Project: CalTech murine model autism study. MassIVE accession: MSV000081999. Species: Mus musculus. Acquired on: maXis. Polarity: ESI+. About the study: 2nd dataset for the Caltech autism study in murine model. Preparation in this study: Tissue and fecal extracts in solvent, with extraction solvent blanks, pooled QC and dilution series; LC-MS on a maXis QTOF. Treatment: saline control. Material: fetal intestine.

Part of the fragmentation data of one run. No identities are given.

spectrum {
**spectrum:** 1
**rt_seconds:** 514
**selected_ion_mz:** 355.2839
Product m/z | rel_int %
85.101 | 9
123.118 | 9
137.175 | 11
140.898 | 8
149.069 | 8
163.146 | 8
168.181 | 12
175.148 | 8
179.140 | 8
186.949 | 8
193.108 | 8
210.924 | 8
217.144 | 10
229.191 | 8
233.046 | 8
234.910 | 8
245.231 | 9
255.910 | 9
261.214 | 8
263.236 | 41
296.971 | 9
305.888 | 12
309.871 | 11
324.968 | 8
331.313 | 12
337.272 | 19
349.336 | 9
355.281 | 100
}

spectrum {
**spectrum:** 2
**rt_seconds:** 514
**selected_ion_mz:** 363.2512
Product m/z | rel_int %
124.029 | 10
136.918 | 8
174.989 | 5
184.077 | 15
211.941 | 7
225.010 | 8
251.141 | 7
253.915 | 5
263.014 | 5
264.076 | 7
285.964 | 6
307.157 | 13
308.275 | 6
314.872 | 6
318.887 | 8
319.232 | 6
321.849 | 5
352.086 | 11
363.254 | 100
}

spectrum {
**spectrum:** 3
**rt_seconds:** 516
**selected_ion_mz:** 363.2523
Product m/z | rel_int %
91.094 | 12
167.005 | 7
173.052 | 4
210.968 | 10
242.088 | 8
293.994 | 7
299.190 | 6
317.174 | 8
322.273 | 10
327.001 | 9
337.205 | 9
344.232 | 6
355.199 | 11
357.225 | 6
361.170 | 6
363.253 | 100
}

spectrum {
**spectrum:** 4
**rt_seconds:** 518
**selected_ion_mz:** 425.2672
Product m/z | rel_int %
85.027 | 100
131.006 | 11
133.098 | 11
154.939 | 13
184.073 | 9
188.955 | 8
221.119 | 12
228.042 | 10
260.172 | 11
274.256 | 9
295.005 | 10
310.862 | 9
313.267 | 16
319.090 | 14
323.904 | 8
337.207 | 10
353.433 | 18
357.145 | 14
373.958 | 9
376.775 | 12
377.196 | 11
385.146 | 9
395.167 | 12
404.379 | 13
407.239 | 9
423.154 | 9
423.265 | 12
425.271 | 95
}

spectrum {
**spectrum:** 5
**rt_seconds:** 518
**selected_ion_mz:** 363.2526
Product m/z | rel_int %
81.074 | 18
115.959 | 8
133.070 | 12
138.055 | 10
149.023 | 11
152.067 | 10
172.933 | 9
178.067 | 9
182.934 | 11
189.127 | 10
199.081 | 8
221.154 | 9
234.936 | 8
239.913 | 8
250.865 | 9
264.269 | 12
272.188 | 12
285.109 | 14
291.037 | 10
299.935 | 10
322.262 | 8
325.923 | 9
338.980 | 10
341.077 | 12
350.888 | 11
359.257 | 9
361.174 | 25
363.255 | 100
}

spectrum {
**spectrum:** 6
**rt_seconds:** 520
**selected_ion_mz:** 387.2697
Product m/z | rel_int %
83.085 | 15
97.101 | 14
112.036 | 9
133.103 | 11
140.895 | 12
144.011 | 14
153.059 | 9
161.077 | 11
162.000 | 10
163.037 | 10
180.007 | 9
201.167 | 12
221.063 | 12
221.968 | 11
226.257 | 12
246.941 | 12
246.990 | 9
260.949 | 9
267.030 | 10
284.262 | 18
353.698 | 10
356.324 | 18
366.708 | 14
369.266 | 14
370.286 | 26
371.238 | 12
385.273 | 22
387.272 | 100
}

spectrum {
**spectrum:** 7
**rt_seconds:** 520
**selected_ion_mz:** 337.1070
Product m/z | rel_int %
95.086 | 16
109.104 | 8
117.966 | 23
134.068 | 12
151.095 | 11
189.130 | 11
192.007 | 17
216.087 | 12
225.038 | 12
238.960 | 13
281.285 | 14
286.121 | 27
303.377 | 11
325.673 | 12
326.831 | 14
329.076 | 16
335.099 | 9
335.207 | 9
335.251 | 9
335.307 | 14
337.105 | 100
}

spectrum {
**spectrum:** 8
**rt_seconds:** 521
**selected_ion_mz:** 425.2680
Product m/z | rel_int %
85.013 | 2
85.029 | 3
131.085 | 1
137.060 | 1
142.026 | 1
148.045 | 2
157.059 | 1
167.179 | 2
184.072 | 2
204.178 | 1
206.005 | 1
213.107 | 2
221.117 | 1
240.059 | 1
255.232 | 1
261.180 | 2
277.063 | 1
294.829 | 2
294.924 | 1
317.209 | 1
335.661 | 2
355.224 | 1
367.185 | 1
385.221 | 2
422.761 | 2
423.148 | 1
423.271 | 3
425.269 | 100
}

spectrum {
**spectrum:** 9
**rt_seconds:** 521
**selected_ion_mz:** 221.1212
Product m/z | rel_int %
80.947 | 3
93.061 | 5
95.082 | 7
97.066 | 4
112.993 | 6
117.071 | 12
119.017 | 3
121.089 | 3
123.115 | 3
128.061 | 5
130.994 | 2
131.085 | 8
133.095 | 2
145.105 | 3
148.128 | 5
148.981 | 3
149.013 | 11
151.009 | 2
157.955 | 5
164.061 | 4
167.023 | 11
167.177 | 2
175.099 | 11
178.084 | 3
184.105 | 4
201.162 | 3
221.122 | 100
}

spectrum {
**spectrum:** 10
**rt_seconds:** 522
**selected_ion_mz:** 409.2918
Product m/z | rel_int %
83.090 | 49
85.082 | 38
86.095 | 35
91.053 | 29
109.100 | 29
121.051 | 51
131.000 | 53
149.014 | 92
153.004 | 33
156.069 | 61
167.085 | 31
171.011 | 34
175.095 | 31
184.081 | 49
185.040 | 33
221.118 | 100
240.957 | 37
302.306 | 34
324.236 | 33
343.195 | 81
344.190 | 30
344.747 | 31
367.193 | 33
368.223 | 33
405.213 | 38
407.178 | 34
407.255 | 31
407.326 | 36
}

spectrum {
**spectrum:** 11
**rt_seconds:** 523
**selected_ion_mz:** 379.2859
Product m/z | rel_int %
90.063 | 11
91.058 | 11
113.130 | 10
119.088 | 18
121.099 | 17
131.083 | 29
135.116 | 13
145.100 | 19
157.105 | 15
159.111 | 13
161.096 | 12
161.134 | 18
171.116 | 17
185.136 | 20
187.147 | 26
200.145 | 14
221.154 | 14
243.167 | 11
259.196 | 13
265.186 | 13
269.229 | 33
270.227 | 23
287.237 | 64
305.246 | 27
331.220 | 13
368.036 | 13
377.266 | 61
379.283 | 100
}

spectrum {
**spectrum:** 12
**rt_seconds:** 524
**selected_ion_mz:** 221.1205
Product m/z | rel_int %
79.053 | 2
80.948 | 2
81.073 | 2
83.087 | 2
90.976 | 2
91.056 | 4
93.072 | 2
95.088 | 2
98.955 | 2
98.976 | 2
107.080 | 2
112.992 | 2
117.069 | 2
130.999 | 5
134.052 | 3
134.096 | 2
149.014 | 11
167.024 | 11
168.973 | 2
169.017 | 2
169.052 | 3
174.138 | 3
175.103 | 4
188.093 | 2
212.114 | 9
215.061 | 2
217.042 | 2
221.120 | 100
}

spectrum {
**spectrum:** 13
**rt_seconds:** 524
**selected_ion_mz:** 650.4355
Product m/z | rel_int %
184.074 | 100
650.439 | 50
}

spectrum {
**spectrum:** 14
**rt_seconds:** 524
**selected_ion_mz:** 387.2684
Product m/z | rel_int %
84.050 | 12
87.030 | 11
116.021 | 19
119.087 | 12
149.018 | 16
221.117 | 10
223.115 | 14
224.247 | 11
226.261 | 9
227.259 | 11
233.992 | 13
235.198 | 9
284.189 | 10
284.245 | 52
287.277 | 12
298.255 | 13
339.250 | 13
352.730 | 10
357.024 | 14
358.663 | 13
367.185 | 11
368.274 | 11
369.268 | 11
370.261 | 17
370.304 | 11
371.240 | 10
385.287 | 17
387.268 | 100
}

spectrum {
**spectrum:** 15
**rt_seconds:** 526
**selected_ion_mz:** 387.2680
Product m/z | rel_int %
83.090 | 21
115.060 | 10
123.118 | 13
135.125 | 9
136.920 | 9
170.950 | 10
197.932 | 9
226.252 | 13
227.263 | 9
229.007 | 11
241.206 | 10
243.209 | 12
247.082 | 11
284.246 | 48
292.305 | 9
315.139 | 9
322.255 | 16
324.330 | 13
331.279 | 10
336.057 | 11
342.166 | 9
343.198 | 12
349.332 | 10
371.241 | 9
376.285 | 21
385.206 | 13
385.267 | 19
387.272 | 100
}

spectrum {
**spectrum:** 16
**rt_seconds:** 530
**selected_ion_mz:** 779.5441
Product m/z | rel_int %
124.998 | 5
184.075 | 59
319.203 | 4
337.212 | 15
378.288 | 5
393.238 | 5
401.183 | 4
401.265 | 100
402.269 | 34
403.273 | 5
419.367 | 4
423.718 | 5
438.686 | 4
536.490 | 4
740.081 | 5
760.599 | 4
776.539 | 4
777.425 | 4
}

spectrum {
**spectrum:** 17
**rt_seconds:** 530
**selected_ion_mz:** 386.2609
Product m/z | rel_int %
79.053 | 9
92.057 | 7
95.086 | 11
96.092 | 7
99.083 | 10
117.073 | 8
130.997 | 10
131.083 | 8
133.100 | 9
149.013 | 12
167.022 | 8
200.118 | 11
209.125 | 19
235.007 | 8
241.202 | 8
264.977 | 7
283.148 | 8
319.196 | 14
322.257 | 8
337.175 | 11
337.213 | 14
338.217 | 14
341.179 | 10
343.191 | 17
343.997 | 9
352.401 | 9
367.247 | 8
386.256 | 100
}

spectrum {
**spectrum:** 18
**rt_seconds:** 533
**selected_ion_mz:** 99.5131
Product m/z | rel_int %
87.004 | 24
88.003 | 24
88.024 | 28
97.009 | 100
}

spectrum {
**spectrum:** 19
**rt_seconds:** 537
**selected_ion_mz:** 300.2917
Product m/z | rel_int %
151.943 | 7
162.900 | 9
166.011 | 7
169.976 | 7
175.110 | 8
176.049 | 7
214.849 | 8
224.137 | 6
234.905 | 8
238.881 | 11
247.879 | 4
254.283 | 7
258.947 | 8
259.284 | 10
272.293 | 41
273.298 | 9
274.900 | 7
282.283 | 8
282.845 | 4
283.285 | 21
298.350 | 18
300.293 | 100
}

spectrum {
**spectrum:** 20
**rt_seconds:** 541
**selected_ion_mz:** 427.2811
Product m/z | rel_int %
137.132 | 7
142.015 | 8
174.962 | 8
232.098 | 5
280.271 | 6
296.893 | 9
313.280 | 8
320.246 | 5
323.170 | 7
343.210 | 6
357.149 | 6
358.242 | 6
363.159 | 7
365.227 | 7
378.031 | 8
380.905 | 8
381.706 | 8
382.336 | 6
385.283 | 15
389.301 | 7
405.729 | 8
417.295 | 6
420.153 | 7
425.079 | 6
425.268 | 7
425.373 | 6
425.734 | 9
427.282 | 100
}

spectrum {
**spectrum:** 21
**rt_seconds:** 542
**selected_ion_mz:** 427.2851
Product m/z | rel_int %
118.922 | 11
131.004 | 8
136.934 | 10
160.966 | 9
170.029 | 9
175.960 | 9
184.073 | 7
235.894 | 8
246.951 | 12
247.245 | 8
270.284 | 9
333.244 | 10
338.780 | 9
342.241 | 11
351.074 | 15
351.718 | 9
352.145 | 8
355.214 | 14
357.224 | 9
366.234 | 8
379.783 | 9
385.236 | 18
385.285 | 8
385.774 | 19
397.830 | 8
398.784 | 9
407.750 | 21
427.283 | 100
}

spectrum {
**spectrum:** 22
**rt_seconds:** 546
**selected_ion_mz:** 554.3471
Product m/z | rel_int %
88.039 | 18
95.012 | 27
98.986 | 25
104.109 | 24
106.049 | 19
115.963 | 21
149.017 | 14
155.182 | 13
173.023 | 21
173.084 | 13
184.077 | 17
369.336 | 100
370.427 | 14
371.341 | 18
382.331 | 24
391.011 | 15
413.182 | 14
448.351 | 18
449.306 | 21
463.475 | 15
475.841 | 16
491.775 | 14
494.600 | 15
533.751 | 14
536.341 | 30
538.005 | 25
543.013 | 14
554.350 | 83
}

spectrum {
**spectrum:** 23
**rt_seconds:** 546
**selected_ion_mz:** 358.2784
Product m/z | rel_int %
95.082 | 9
97.103 | 8
104.998 | 11
117.963 | 7
133.969 | 9
146.987 | 12
165.013 | 9
166.124 | 8
192.119 | 11
203.055 | 8
204.869 | 12
205.197 | 11
213.119 | 8
240.934 | 7
241.028 | 12
255.296 | 7
264.252 | 7
264.267 | 11
269.238 | 9
273.074 | 12
335.187 | 8
338.338 | 7
339.224 | 8
341.254 | 6
343.245 | 13
356.226 | 8
356.287 | 8
358.280 | 100
}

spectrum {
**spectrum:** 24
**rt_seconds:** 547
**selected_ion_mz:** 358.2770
Product m/z | rel_int %
81.070 | 11
86.992 | 7
87.025 | 10
95.083 | 7
96.078 | 7
102.052 | 9
121.102 | 10
127.886 | 7
166.063 | 8
184.075 | 8
187.142 | 9
190.934 | 10
222.897 | 8
225.020 | 9
239.249 | 10
254.284 | 14
255.087 | 8
255.230 | 8
279.163 | 9
298.763 | 8
312.281 | 13
338.348 | 15
343.874 | 12
346.872 | 8
352.402 | 8
353.185 | 8
356.273 | 13
358.280 | 100
}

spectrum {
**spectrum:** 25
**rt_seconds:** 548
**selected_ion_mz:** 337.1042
Product m/z | rel_int %
116.971 | 10
125.132 | 13
142.028 | 11
158.908 | 8
186.980 | 10
212.008 | 11
212.919 | 12
214.889 | 9
229.039 | 12
233.868 | 8
237.253 | 8
242.822 | 10
247.089 | 11
256.916 | 8
275.881 | 10
277.221 | 16
282.889 | 10
304.680 | 16
310.976 | 10
319.202 | 8
320.973 | 9
321.177 | 16
322.913 | 11
323.668 | 13
335.153 | 7
335.184 | 10
335.256 | 12
337.103 | 100
}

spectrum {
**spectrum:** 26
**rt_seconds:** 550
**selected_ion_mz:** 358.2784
Product m/z | rel_int %
81.071 | 9
85.099 | 8
94.032 | 13
127.077 | 10
131.086 | 8
147.006 | 8
156.887 | 10
176.941 | 8
184.947 | 11
189.128 | 10
246.107 | 10
254.293 | 12
265.135 | 9
273.212 | 8
278.186 | 8
286.224 | 7
295.242 | 7
310.307 | 11
314.250 | 9
321.305 | 8
326.908 | 10
329.205 | 8
333.300 | 10
338.337 | 16
340.348 | 8
340.841 | 11
341.244 | 8
358.276 | 100
}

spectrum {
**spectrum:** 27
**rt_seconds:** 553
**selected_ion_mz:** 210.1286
Product m/z | rel_int %
84.960 | 14
93.070 | 10
112.988 | 7
121.106 | 15
121.946 | 6
130.998 | 17
144.997 | 11
149.016 | 19
151.082 | 12
154.084 | 9
157.952 | 14
159.115 | 11
167.024 | 13
169.006 | 8
173.816 | 8
174.110 | 5
177.033 | 10
184.127 | 6
185.035 | 12
186.088 | 9
193.056 | 9
196.135 | 18
210.130 | 100
}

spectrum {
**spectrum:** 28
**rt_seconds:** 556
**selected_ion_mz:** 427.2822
Product m/z | rel_int %
79.033 | 6
85.039 | 5
144.103 | 5
163.023 | 6
168.982 | 5
169.015 | 6
184.078 | 7
189.008 | 8
202.029 | 5
224.162 | 4
228.972 | 4
237.209 | 4
246.081 | 5
249.051 | 5
253.077 | 7
259.126 | 5
278.057 | 5
301.141 | 5
312.159 | 5
337.194 | 5
355.839 | 4
356.205 | 4
361.840 | 6
367.194 | 22
389.003 | 4
422.464 | 5
425.225 | 6
427.287 | 100
}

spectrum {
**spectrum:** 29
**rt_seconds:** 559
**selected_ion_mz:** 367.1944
Product m/z | rel_int %
87.045 | 4
124.995 | 4
127.099 | 4
131.085 | 3
136.122 | 3
139.077 | 4
184.104 | 5
190.969 | 3
197.088 | 3
209.050 | 5
221.160 | 7
231.141 | 3
237.085 | 5
239.099 | 3
247.177 | 3
277.111 | 4
283.203 | 4
284.685 | 5
291.737 | 3
307.194 | 3
314.705 | 3
329.248 | 9
349.232 | 3
350.211 | 5
350.265 | 3
365.118 | 5
365.223 | 4
367.195 | 100
}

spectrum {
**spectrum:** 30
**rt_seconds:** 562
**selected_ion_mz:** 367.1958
Product m/z | rel_int %
81.071 | 5
97.105 | 4
115.057 | 4
119.089 | 6
163.042 | 4
179.167 | 5
183.088 | 4
202.107 | 6
213.130 | 4
227.058 | 4
229.159 | 4
231.086 | 5
240.078 | 4
264.269 | 8
266.284 | 4
268.094 | 5
275.100 | 4
290.120 | 6
304.094 | 5
307.190 | 4
319.965 | 4
321.378 | 4
328.097 | 5
343.777 | 5
344.009 | 5
348.267 | 5
365.138 | 8
367.194 | 100
}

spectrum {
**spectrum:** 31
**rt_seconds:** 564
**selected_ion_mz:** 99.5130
Product m/z | rel_int %
74.935 | 7
87.905 | 17
88.005 | 39
88.024 | 22
96.009 | 33
97.010 | 100
97.027 | 19
98.007 | 22
}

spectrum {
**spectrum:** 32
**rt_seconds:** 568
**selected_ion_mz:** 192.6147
Product m/z | rel_int %
123.116 | 14
129.975 | 17
135.042 | 18
137.056 | 14
149.090 | 17
150.064 | 13
151.931 | 8
157.013 | 9
157.069 | 7
164.081 | 9
168.982 | 10
177.059 | 13
181.111 | 100
183.010 | 19
185.061 | 18
190.070 | 16
190.107 | 15
191.096 | 12
}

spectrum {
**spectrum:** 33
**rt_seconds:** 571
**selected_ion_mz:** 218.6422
Product m/z | rel_int %
75.920 | 4
89.040 | 7
95.082 | 6
97.102 | 11
99.080 | 6
111.116 | 11
112.992 | 5
127.113 | 6
131.004 | 10
149.012 | 59
149.132 | 9
150.013 | 13
153.938 | 8
161.048 | 7
163.149 | 15
167.022 | 27
194.963 | 5
201.050 | 9
202.082 | 8
203.017 | 7
207.134 | 100
207.180 | 7
208.143 | 11
216.139 | 58
}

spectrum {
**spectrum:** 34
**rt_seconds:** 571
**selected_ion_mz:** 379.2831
Product m/z | rel_int %
83.087 | 1
168.987 | 1
209.137 | 1
215.133 | 1
218.064 | 1
291.062 | 1
307.249 | 1
318.202 | 1
321.725 | 1
334.163 | 1
336.171 | 1
337.210 | 1
339.224 | 1
340.227 | 1
343.170 | 1
357.233 | 1
358.226 | 1
367.741 | 1
376.679 | 1
376.778 | 11
377.281 | 5
379.283 | 100
}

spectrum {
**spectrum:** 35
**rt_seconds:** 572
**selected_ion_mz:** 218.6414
Product m/z | rel_int %
81.071 | 6
95.084 | 4
96.089 | 5
111.117 | 4
123.084 | 5
124.075 | 5
127.109 | 5
130.974 | 6
131.001 | 11
135.117 | 16
149.011 | 8
167.025 | 28
171.956 | 6
185.034 | 5
205.194 | 5
207.095 | 5
207.132 | 100
208.142 | 11
215.163 | 7
216.131 | 12
217.065 | 6
}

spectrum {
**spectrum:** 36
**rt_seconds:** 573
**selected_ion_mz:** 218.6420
Product m/z | rel_int %
83.087 | 12
85.070 | 11
95.088 | 15
98.108 | 4
119.004 | 14
122.108 | 4
131.000 | 14
133.040 | 6
149.013 | 30
151.148 | 6
165.161 | 4
167.023 | 42
172.032 | 7
173.082 | 5
179.182 | 5
189.991 | 5
198.124 | 9
207.134 | 100
216.137 | 19
217.108 | 22
}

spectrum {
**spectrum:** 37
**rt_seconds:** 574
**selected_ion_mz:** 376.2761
Product m/z | rel_int %
80.056 | 4
95.088 | 3
99.077 | 3
111.122 | 4
112.024 | 4
130.992 | 4
167.024 | 5
176.986 | 3
178.028 | 3
185.010 | 4
199.008 | 3
207.133 | 3
220.906 | 4
223.049 | 9
244.144 | 4
247.227 | 4
265.249 | 20
283.195 | 3
283.272 | 5
336.266 | 4
339.220 | 31
339.272 | 4
340.224 | 4
344.230 | 3
357.233 | 15
357.295 | 3
358.308 | 3
376.275 | 100
}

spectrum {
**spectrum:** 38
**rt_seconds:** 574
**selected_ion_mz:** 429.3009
Product m/z | rel_int %
107.084 | 2
117.998 | 3
127.111 | 3
156.986 | 3
161.106 | 3
173.132 | 2
185.070 | 3
200.095 | 5
227.986 | 2
244.264 | 4
249.222 | 4
254.313 | 4
324.294 | 2
335.194 | 2
340.230 | 3
357.230 | 4
358.237 | 2
367.195 | 3
376.771 | 3
386.675 | 4
395.239 | 3
395.265 | 4
409.154 | 3
410.994 | 4
427.193 | 4
427.257 | 6
427.300 | 52
429.298 | 100
}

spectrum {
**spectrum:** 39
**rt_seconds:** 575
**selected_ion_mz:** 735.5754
Product m/z | rel_int %
184.074 | 58
185.076 | 5
379.282 | 100
380.288 | 21
731.615 | 7
732.617 | 14
735.566 | 6
}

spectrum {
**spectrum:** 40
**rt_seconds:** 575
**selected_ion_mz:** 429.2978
Product m/z | rel_int %
123.118 | 5
135.115 | 4
149.014 | 7
185.024 | 6
187.027 | 6
190.911 | 4
193.108 | 6
203.149 | 7
210.975 | 5
229.026 | 5
234.903 | 4
242.113 | 6
265.263 | 5
281.259 | 6
301.212 | 6
311.114 | 5
312.104 | 7
326.879 | 6
339.221 | 5
369.226 | 6
373.915 | 7
410.740 | 5
417.216 | 5
422.074 | 6
427.302 | 100
427.367 | 5
427.764 | 5
429.295 | 67
}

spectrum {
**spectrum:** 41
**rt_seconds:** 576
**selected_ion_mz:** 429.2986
Product m/z | rel_int %
85.103 | 8
184.076 | 10
188.922 | 7
203.008 | 7
213.941 | 7
214.968 | 11
215.059 | 9
223.038 | 8
271.084 | 7
274.715 | 6
276.915 | 8
294.816 | 10
295.080 | 6
312.889 | 7
315.221 | 10
337.230 | 6
341.206 | 7
352.769 | 6
369.188 | 6
384.204 | 10
388.202 | 9
388.750 | 11
388.784 | 8
394.788 | 7
406.488 | 7
427.238 | 6
427.302 | 74
429.303 | 100
}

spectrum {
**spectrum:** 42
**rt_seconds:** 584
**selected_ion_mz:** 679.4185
Product m/z | rel_int %
125.002 | 7
184.074 | 100
185.079 | 4
677.386 | 9
679.419 | 94
}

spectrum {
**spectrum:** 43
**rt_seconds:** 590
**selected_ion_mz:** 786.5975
Product m/z | rel_int %
125.000 | 4
184.074 | 100
784.585 | 29
786.599 | 37
}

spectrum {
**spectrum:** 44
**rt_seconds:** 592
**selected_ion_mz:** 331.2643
Product m/z | rel_int %
86.055 | 21
95.051 | 15
101.058 | 20
107.083 | 10
108.090 | 12
119.079 | 11
120.086 | 14
124.901 | 11
147.123 | 19
152.083 | 11
153.093 | 12
169.102 | 11
173.135 | 13
175.148 | 19
183.115 | 12
187.110 | 19
205.066 | 11
220.134 | 12
247.175 | 25
259.185 | 13
283.145 | 10
286.265 | 14
288.942 | 11
313.238 | 18
314.249 | 14
329.162 | 27
329.239 | 18
331.267 | 100
}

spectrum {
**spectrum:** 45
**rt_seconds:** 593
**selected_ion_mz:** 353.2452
Product m/z | rel_int %
76.994 | 7
109.102 | 11
117.957 | 8
131.089 | 14
145.105 | 9
147.086 | 10
181.986 | 9
193.080 | 9
200.790 | 6
204.887 | 7
214.879 | 6
264.260 | 9
265.267 | 15
287.946 | 13
295.295 | 11
329.171 | 10
330.820 | 7
331.306 | 36
332.311 | 24
351.055 | 9
351.224 | 20
351.274 | 13
353.249 | 100
}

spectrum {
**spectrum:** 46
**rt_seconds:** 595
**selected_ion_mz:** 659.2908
Product m/z | rel_int %
91.051 | 7
138.053 | 7
172.057 | 7
185.026 | 7
262.835 | 9
276.247 | 8
293.872 | 8
313.255 | 7
337.214 | 8
339.036 | 7
350.907 | 10
351.185 | 7
359.362 | 10
364.658 | 10
365.204 | 12
368.028 | 7
368.730 | 6
425.107 | 11
427.043 | 11
441.909 | 7
526.176 | 7
528.299 | 7
564.507 | 9
596.144 | 7
627.307 | 8
640.351 | 7
657.211 | 12
659.291 | 100
}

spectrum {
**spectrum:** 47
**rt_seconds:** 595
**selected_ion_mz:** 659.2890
Product m/z | rel_int %
150.999 | 10
239.058 | 11
254.245 | 10
277.932 | 8
284.024 | 8
300.079 | 8
338.029 | 12
345.209 | 8
368.708 | 8
378.179 | 10
409.430 | 9
413.993 | 8
433.229 | 8
454.892 | 13
471.041 | 8
478.334 | 8
505.721 | 9
543.274 | 8
572.711 | 10
575.713 | 7
595.637 | 12
605.676 | 12
611.710 | 9
615.330 | 7
639.208 | 10
644.051 | 9
657.149 | 11
659.294 | 100
}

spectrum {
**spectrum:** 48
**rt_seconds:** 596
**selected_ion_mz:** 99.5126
Product m/z | rel_int %
78.997 | 26
88.006 | 27
88.023 | 60
88.097 | 25
88.999 | 25
97.010 | 100
}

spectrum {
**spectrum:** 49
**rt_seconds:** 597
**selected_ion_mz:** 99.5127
Product m/z | rel_int %
79.000 | 21
87.004 | 20
88.007 | 40
88.026 | 49
97.011 | 100
98.005 | 23
}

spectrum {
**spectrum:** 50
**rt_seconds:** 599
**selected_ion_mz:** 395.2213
Product m/z | rel_int %
116.974 | 17
143.989 | 16
158.992 | 18
174.989 | 40
177.023 | 12
187.000 | 12
187.025 | 22
189.005 | 33
190.983 | 12
195.069 | 13
199.003 | 16
203.018 | 12
205.022 | 19
205.040 | 21
218.141 | 13
311.172 | 11
313.146 | 12
316.900 | 16
331.176 | 44
331.219 | 15
332.181 | 14
349.191 | 41
367.205 | 100
368.210 | 15
369.196 | 12
370.214 | 14
372.209 | 57
393.307 | 12
}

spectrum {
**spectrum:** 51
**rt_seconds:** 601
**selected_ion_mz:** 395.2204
Product m/z | rel_int %
144.000 | 16
158.994 | 20
160.989 | 12
161.011 | 18
167.013 | 16
173.012 | 14
174.990 | 45
176.985 | 42
179.002 | 18
187.009 | 12
189.001 | 27
191.004 | 19
191.023 | 14
195.070 | 12
201.021 | 16
201.049 | 15
243.087 | 13
331.179 | 60
349.191 | 70
353.296 | 12
354.190 | 18
367.199 | 100
368.204 | 30
369.192 | 39
372.206 | 83
374.194 | 34
393.204 | 15
393.301 | 43
}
